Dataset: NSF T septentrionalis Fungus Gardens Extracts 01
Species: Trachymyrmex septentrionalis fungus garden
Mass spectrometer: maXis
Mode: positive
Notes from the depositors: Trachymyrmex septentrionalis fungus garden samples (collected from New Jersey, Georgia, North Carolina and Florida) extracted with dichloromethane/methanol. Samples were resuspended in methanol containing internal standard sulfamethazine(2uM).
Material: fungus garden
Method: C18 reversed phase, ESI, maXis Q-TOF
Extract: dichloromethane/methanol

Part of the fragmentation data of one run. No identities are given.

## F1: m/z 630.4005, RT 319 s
mz,intensity
198.2215,999
244.2269,292
507.2442,112
178.0546,91
447.2326,85
410.1767,82
457.6692,82
460.7283,79
342.8700,74
402.1695,72
406.2532,70
438.6571,65
409.2765,64
215.9918,63
381.1888,63
439.8804,61
199.2242,59
337.0592,59
409.1652,59
303.2052,58
483.7635,56
515.1216,55
188.0271,54
324.1875,52
257.1024,51
438.7256,51
349.1801,50
461.2598,50
481.0936,49
175.0760,48
392.8021,48
491.1575,47
228.1005,46
301.0382,44
236.9355,44
275.1014,44

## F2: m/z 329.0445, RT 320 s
mz,intensity
197.0187,999
191.0624,371
198.0212,239
266.2486,168
295.2010,155
313.2170,124
208.2076,112
287.1396,105
199.0215,104
177.1289,98
217.0378,84
228.9836,81
297.3663,78
281.0456,76
249.0712,74
257.1859,70
198.1702,47

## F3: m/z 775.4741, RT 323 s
mz,intensity
389.3018,999
390.3074,450
371.2909,368
693.9896,367
409.1615,267
390.2149,139
385.3030,136
718.3996,123
520.3088,116
368.2944,114
335.2745,110
389.2192,109
400.0916,109
372.2238,103
327.7394,98
553.2032,97
340.1219,94
185.0145,91
690.9047,91
695.0003,87
537.4246,85
372.2766,83
551.3029,82
451.3064,81
255.2098,80
431.2805,80
637.2709,80
257.1180,78
333.0515,76
349.2783,75
405.2429,74
267.1451,73
469.2241,72
387.2205,71
658.3060,71
373.2755,69

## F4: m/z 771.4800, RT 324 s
mz,intensity
385.3053,999
367.2933,676
349.2808,341
368.2765,211
368.2947,210
386.3120,140
409.1534,135
331.2737,70
350.2848,65
410.1631,56
231.1638,52
659.4030,48
369.2875,46
197.0942,46
394.2451,44

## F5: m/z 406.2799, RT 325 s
mz,intensity
322.2326,999
304.2231,569
390.2670,551
267.0945,264
185.0742,232
250.2141,232
318.1444,218
252.9524,212
292.2245,205
371.2697,205
189.0892,200
286.0756,200
347.8319,200
348.1096,198
321.0553,193
336.2511,187
195.1125,182
276.2334,182
203.1314,180
219.1246,173
322.1893,171
381.2358,159
375.3131,152
169.0829,150
312.9436,150
335.2070,150
266.1270,148
286.2099,148
323.2383,148
404.3154,146
289.1101,143
324.2401,141
328.1239,134
399.2266,134
269.0689,132
281.2070,132

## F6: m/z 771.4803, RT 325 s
mz,intensity
385.3073,999
367.2946,843
349.2829,336
386.3076,211
368.2874,173
350.2795,152
331.2750,121
771.4868,115
410.1686,97
409.1770,93
382.9062,88
648.2986,88
423.2387,84
272.9674,81
261.9987,79
326.1016,77
274.1419,75
385.2226,75
318.2044,71
490.7379,69
387.3134,68
354.8094,65
590.9937,63
387.2114,62
230.9994,61
254.1728,61
356.0728,61
619.1858,59
406.6575,59
405.1405,58
690.3850,58
426.2586,57
439.2750,57
367.3481,56
508.1678,56
726.9672,56

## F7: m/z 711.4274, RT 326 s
mz,intensity
465.3312,999
531.3613,271
513.3538,240
495.3426,237
466.3351,215
549.3682,180
409.1602,129
496.3500,111
657.3970,99
477.3308,96
532.3649,89
370.2944,72
453.3362,60
410.1643,60
514.3595,57
387.3201,54
550.3798,47
693.4247,47
373.3013,43
419.3257,43
497.3480,42

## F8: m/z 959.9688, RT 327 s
mz,intensity
957.9986,999
421.3423,290
652.6494,246
713.7256,230
506.0775,205
751.7371,200
940.9282,193
389.1381,188
504.3300,188
671.1219,184
374.3007,181
424.1890,172
591.4818,167
625.0433,162
748.7606,160
515.7757,158
863.9222,158
479.2074,155
787.0516,155
405.0226,153
314.1004,151
202.0686,147
379.1209,146
690.7205,142
390.2735,140
438.1745,140
515.3017,140
611.5925,140
678.3320,139
433.4776,137
526.2165,137
416.3139,135
688.3317,135
790.2195,135
651.0592,130
815.7568,130

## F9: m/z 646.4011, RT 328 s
mz,intensity
242.1775,999
293.1842,894
380.2177,763
311.1980,733
398.2319,599
416.2373,583
399.2352,300
231.1719,279
362.2034,251
238.1178,224
243.1772,213
353.2254,182
294.0042,154
451.2783,153
313.1983,146
187.1131,143
371.2353,136
331.0812,135
381.2206,132
244.0923,131
417.2774,131
384.2089,125
198.0914,121
643.3625,119
345.1792,118
413.2368,118
424.7529,118
337.1097,115
270.0571,114
568.2917,111
251.1249,109
497.3037,109
523.8081,109
644.0240,109
256.1384,108
295.0618,108

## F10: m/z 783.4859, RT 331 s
mz,intensity
264.1951,999
783.4859,960
420.2496,956
402.2381,518
433.2657,487
520.2988,467
333.2131,467
519.3152,435
502.2847,433
229.1539,425
438.2583,386
415.2531,378
256.1286,339
351.2279,290
328.2242,285
346.2351,245
403.2429,245
265.1996,230
521.3038,179
421.2495,172
603.3311,171
289.1758,157
766.4742,153
463.2400,152
231.1716,152
765.4725,147
585.3169,146
434.2696,138
274.1407,133
357.1797,131
537.3217,124
334.2205,122
503.2979,102
247.1658,98
187.1094,95
504.2946,95

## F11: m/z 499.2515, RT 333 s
mz,intensity
499.2489,999
497.2789,161
351.3047,71
299.0220,60
315.1241,60
255.1309,55
392.2501,55
246.0817,54
376.1761,54
208.0782,54
306.1960,52
333.6720,52
401.2429,52
340.9265,50
497.3807,49
301.1997,45
401.9575,44
445.9974,44
311.2177,43
317.0500,43
489.8953,43
378.0395,42
399.2877,41
214.1018,41
323.1544,41
257.1005,40
338.1548,39
426.2535,39
218.1189,38
343.1501,38
387.3218,35
427.3574,35
349.1598,34
386.1783,34
257.1599,34
194.0528,32

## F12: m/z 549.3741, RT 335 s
mz,intensity
465.3296,999
466.3372,242
467.3416,146
223.1074,140
495.3361,130
326.3048,92
370.2953,92
447.3064,85
387.3191,83
435.1123,81
241.1154,77
419.3359,76
513.2235,75
447.3436,73
496.3403,71
355.6870,62
401.3099,62
515.2242,61
325.2411,60
254.2557,59
532.3535,58
398.7125,56
371.2931,55
453.3330,54
319.1239,54
333.6691,53
293.1496,53
196.0916,52
199.1058,52
285.1068,52
478.3491,52
301.1894,50
369.3141,50
502.2358,50
353.3138,50
453.2133,50

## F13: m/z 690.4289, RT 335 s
mz,intensity
286.2036,999
424.2422,568
442.2562,537
337.2158,390
355.2198,384
231.1749,310
406.2375,299
287.2049,294
256.1305,229
396.2518,220
542.3242,216
669.4559,199
505.3073,198
268.1957,189
425.2530,189
338.2206,171
443.2734,156
187.1075,152
379.2467,150
238.1242,141
405.2275,138
258.2123,137
324.2639,132
387.2185,132
461.2821,129
321.1487,126
339.1688,124
466.1764,124
193.0837,123
352.2538,123
318.2045,122
390.7123,121
538.3248,119
539.3662,119
188.1086,118
439.2769,115

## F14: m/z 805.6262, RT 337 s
mz,intensity
403.3164,999
385.3057,308
404.3201,228
386.3043,91
349.2837,45
367.2914,42

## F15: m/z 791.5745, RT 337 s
mz,intensity
403.3161,999
385.3052,465
404.3150,220
386.3040,132
405.3209,63
349.2835,41

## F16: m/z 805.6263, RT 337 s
mz,intensity
403.3164,999
385.3058,304
404.3192,242
386.3036,82
367.2965,44
405.3212,44

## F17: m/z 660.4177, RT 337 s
mz,intensity
256.1895,999
394.2362,499
325.2112,417
412.2422,378
307.1987,294
238.1826,241
403.3156,235
376.2220,222
256.1252,202
228.1989,180
366.2390,132
239.1873,123
187.1059,108
300.1905,107
231.1649,105
465.3163,95
395.2419,95
384.2476,90
222.0829,87
527.3130,87
257.1967,85
385.2996,78
430.2458,78
228.1336,76
658.4178,72
606.3787,70
392.7060,70
238.1253,66
405.2423,63
326.2191,62
350.2847,60
343.2241,58
229.2066,55
441.7700,55
341.0777,52
177.1151,51

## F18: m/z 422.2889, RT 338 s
mz,intensity
405.2607,999
404.7701,560
279.1603,332
396.2553,323
299.1613,276
406.2659,252
405.7665,243
203.0704,233
270.1500,185
408.2662,131
406.7750,127
192.0653,125
387.2484,125
277.0846,123
365.0925,104
395.7746,102
164.0550,100
401.2681,99
290.1760,94
312.1331,94
233.1081,93
194.0271,91
389.2648,90
407.2857,82
341.1792,80
266.1084,78
232.1076,76
308.1603,76
310.1461,76
203.1367,75
319.1853,75
366.7634,73
320.2418,72
386.2877,71
202.0372,69
211.0302,66

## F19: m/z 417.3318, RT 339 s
mz,intensity
417.3316,999
400.3181,463
399.3168,419
316.1765,251
353.3139,184
381.3027,177
363.3076,162
270.2347,147
364.2926,146
300.6725,142
379.3117,140
305.1856,135
203.0989,129
205.1173,129
238.1243,126
253.1954,124
304.1031,120
254.2472,118
282.0606,118
278.1225,117
288.2591,117
336.2583,117
159.0824,115
173.1309,114
225.2153,110
350.2775,107
356.1360,100
320.1797,95
188.0998,93
332.1693,93
386.2976,93
233.1307,92
271.1764,91
354.3137,91
237.1268,89
366.1862,89

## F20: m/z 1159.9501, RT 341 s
mz,intensity
387.3214,999
388.3248,234
369.3109,109

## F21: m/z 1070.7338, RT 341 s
mz,intensity
387.3212,999
369.3102,393
388.3241,223
370.3124,96
351.2992,93
389.3255,55

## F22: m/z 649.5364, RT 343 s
mz,intensity
387.3214,999
369.3117,611
351.3003,366
388.3244,265
370.3038,189
352.2976,99
333.2903,68

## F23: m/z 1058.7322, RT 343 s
mz,intensity
387.3211,999
369.3129,287
388.3254,156
370.3127,89
351.2980,72
537.3339,57

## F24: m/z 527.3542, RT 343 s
mz,intensity
423.3365,999
213.0975,839
352.2962,643
237.2234,533
196.0695,516
449.3138,307
450.3163,299
239.0776,262
256.1049,262
388.2976,248
351.2766,238
424.3400,231
467.3238,230
390.7728,228
344.3088,207
419.0335,185
441.3498,179
273.1328,176
401.2735,169
468.3280,169
346.1860,160
314.1736,155
212.0968,150
350.2763,150
222.0727,147
194.0152,141
363.1522,141
230.1240,140
292.1780,140
333.2969,135
421.3127,135
170.0889,133
210.0955,131
380.3008,129
278.0061,126
299.1401,126

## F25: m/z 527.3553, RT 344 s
mz,intensity
213.0958,999
423.3275,693
193.0719,446
449.3069,306
467.3112,264
352.2876,232
369.3028,214
351.2946,208
299.1585,199
211.1004,191
331.1230,191
313.1130,184
240.1280,173
238.2190,167
363.0603,152
386.1790,152
389.2868,152
179.1611,150
219.2087,150
441.3504,149
525.1972,147
170.0992,143
221.0670,141
346.3082,141
344.3197,139
406.3117,124
503.2015,124
442.3445,123
510.3364,123
196.0794,117
241.0839,117
370.2916,117
239.0808,113
425.3389,113
468.3228,111
235.1648,110

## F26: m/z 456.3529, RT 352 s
mz,intensity
399.2853,999
287.1452,339
201.1941,242
255.1487,225
242.1114,193
439.2888,187
273.1189,185
184.0704,176
395.3206,174
353.3223,165
248.2030,161
213.1172,151
413.3539,150
446.4427,150
424.3874,146
273.0581,140
369.2129,138
401.1281,138
426.3763,138
437.2123,129
283.1734,127
327.1343,127
198.0686,125
247.1310,125
282.2750,125
255.0033,121
336.1907,121
382.2755,119
265.1797,117
335.2106,114
380.3010,114
349.2077,112
295.0510,110
309.1816,104
327.2114,104
454.3153,102

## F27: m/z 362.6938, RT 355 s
mz,intensity
350.1756,999
340.6806,902
341.1836,819
332.1914,714
264.7723,609
285.1407,529
192.1493,516
331.6816,500
305.1402,479
255.1297,474
312.1758,474
306.1517,462
270.0817,441
275.1439,428
330.1601,416
266.2382,390
293.1557,390
341.6707,382
256.1225,369
322.0972,369
311.1581,357
261.0692,353
282.1306,348
346.0878,348

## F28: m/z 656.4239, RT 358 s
mz,intensity
238.1800,999
268.2638,949
329.3168,449
307.2032,298
394.2336,246
269.2657,242
376.2221,212
270.1442,184
264.1963,177
239.1873,160
201.1255,149
288.1530,86
240.0970,80
308.2074,72
325.2107,71
222.0840,64
366.2413,64
245.1862,62
256.1316,60
252.2023,55
395.2417,53
333.2194,52
187.1088,51
332.2237,51
323.1964,50
420.2439,50
461.3192,42
212.1000,41
265.1959,41

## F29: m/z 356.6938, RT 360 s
mz,intensity
334.6793,999
319.6736,651
338.6829,595
347.6850,562
325.6845,427
325.6721,395
326.1778,391
335.6797,383
335.1772,381
356.6929,369
316.6711,319
332.6862,290
324.1793,211
348.1931,211
313.1853,192
229.1063,164
238.1043,154
306.1779,153
180.0244,151
205.0901,149
352.4342,142
333.6803,140
293.1592,139
339.1809,135
187.0715,133
338.2261,133
291.1645,131
317.1721,130
320.1693,130
286.0980,128
211.0806,123
263.1129,119
293.0947,118
348.7103,111
196.2044,108
326.0644,108

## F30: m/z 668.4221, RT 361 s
mz,intensity
264.1951,999
262.1790,493
333.2213,309
420.2503,285
410.2280,260
231.1725,215
254.1757,214
270.1453,184
402.2398,170
331.2015,162
410.2666,140
351.2285,136
265.1992,129
323.1943,121
367.2833,121
418.2333,116
282.1098,115
256.1286,114
187.1071,112
332.2049,109
189.9434,102
244.1924,99
245.1903,94
419.2399,89
270.2086,88
353.6914,85
446.2563,85
401.2286,83
523.3126,82
541.3292,81
552.2379,80
356.6986,79
383.2208,78
445.2701,78
341.2009,77
294.2743,77
